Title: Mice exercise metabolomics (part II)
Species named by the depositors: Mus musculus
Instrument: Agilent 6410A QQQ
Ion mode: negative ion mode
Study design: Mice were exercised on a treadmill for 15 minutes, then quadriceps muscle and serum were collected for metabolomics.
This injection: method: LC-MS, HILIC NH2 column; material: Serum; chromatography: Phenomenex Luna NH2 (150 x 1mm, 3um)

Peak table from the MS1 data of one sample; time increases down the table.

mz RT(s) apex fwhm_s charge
309.074 663 8.8e2 11 -
613.082 663 8.7e2 17 -
649.060 664 3.2e3 18 -
839.190 664 3.0e3 13 1
127.052 664 2.0e3 17 -
590.108 664 1.8e3 17 -
737.251 664 1.5e3 12 1
208.072 664 1.1e3 96 -
735.292 664 1.1e3 14 -
230.985 664 9.5e2 18 -
838.197 665 1.6e3 11 -
293.088 665 1.4e3 14 -
164.085 665 1.4e3 17 -
490.163 665 8.6e2 14 -
240.037 666 1.5e3 15 -
707.020 666 1.4e3 20 1
651.057 666 1.3e3 19 -
593.101 666 1.1e3 17 -
365.054 666 9.2e2 5 -
301.030 666 8.8e2 15 -
647.064 667 3.0e3 18 -
342.020 667 1.8e3 24 -
299.037 667 1.7e3 13 -
389.107 667 9.8e2 18 -
451.090 668 1.9e3 19 -
422.956 668 1.2e3 31 -
227.202 668 9.7e2 45 -
420.958 668 9.6e2 27 -
174.065 669 1.5e3 26 -
356.996 669 1.0e3 21 -
384.980 669 9.8e2 11 -
177.038 669 8.9e2 21 -
400.973 670 3.5e3 27 -
398.975 670 3.5e3 29 -
344.017 671 9.5e2 23 -
176.046 672 1.7e3 49 -
179.058 674 1.8e3 16 -
198.894 675 1.1e3 26 -
451.092 676 2.1e3 21 1
469.102 679 2.1e3 33 -
193.059 681 1.3e3 12 -
256.852 681 8.7e2 31 -
230.989 682 9.3e2 14 -
345.088 683 1.2e3 32 -
210.934 683 1.1e3 9 -
92.929 686 2.5e3 59 -
122.969 688 9.5e2 37 -
232.996 688 8.8e2 5 -
285.056 689 3.6e3 16 -
176.048 689 1.3e3 48 -
258.849 690 1.0e3 39 -
152.885 691 1.6e3 48 -
325.023 692 1.2e3 25 -
181.001 692 1.2e3 17 -
150.887 693 1.4e3 51 -
345.213 693 1.0e3 16 -
339.036 695 1.1e3 22 -
400.975 695 1.0e3 17 -
94.926 696 1.6e3 55 -
285.099 698 1.8e3 13 -
1025.295 700 9.4e2 9 1
225.234 700 8.7e2 12 -
345.088 702 1.3e3 10 -
181.113 702 8.6e2 8 -
286.915 703 2.7e3 14 -
176.987 703 2.2e3 18 -
165.042 703 2.0e3 11 -
134.897 704 3.3e3 81 -
162.840 704 2.1e3 39 -
136.936 706 9.4e2 18 -
194.907 707 9.9e2 29 -
723.498 708 1.6e3 17 1
256.237 709 1.2e3 95 -
230.987 710 9.0e2 19 -
316.063 710 8.9e2 38 -
179.057 711 3.9e3 15 -
719.466 711 3.3e3 13 1
149.046 711 2.9e3 11 -
136.892 711 1.5e3 84 -
470.256 711 8.8e2 39 -
195.050 713 3.4e3 12 -
721.474 713 1.3e3 9 1
164.836 713 1.0e3 35 -
248.046 715 1.8e3 21 -
181.001 715 1.3e3 16 -
250.042 715 8.7e2 33 -
601.323 716 1.4e3 15 -
398.131 716 1.0e3 11 -
585.328 717 1.9e3 13 1
276.052 717 9.2e2 21 -
230.985 717 8.9e2 8 -
285.099 718 1.7e3 22 -
699.494 719 1.6e3 18 1
132.868 719 9.7e2 8 -
284.267 719 8.7e2 6 -
210.933 720 3.0e3 46 1
194.910 720 1.1e3 10 -
233.924 720 8.9e2 21 -
683.474 721 2.1e3 12 1
331.105 721 1.1e3 36 -
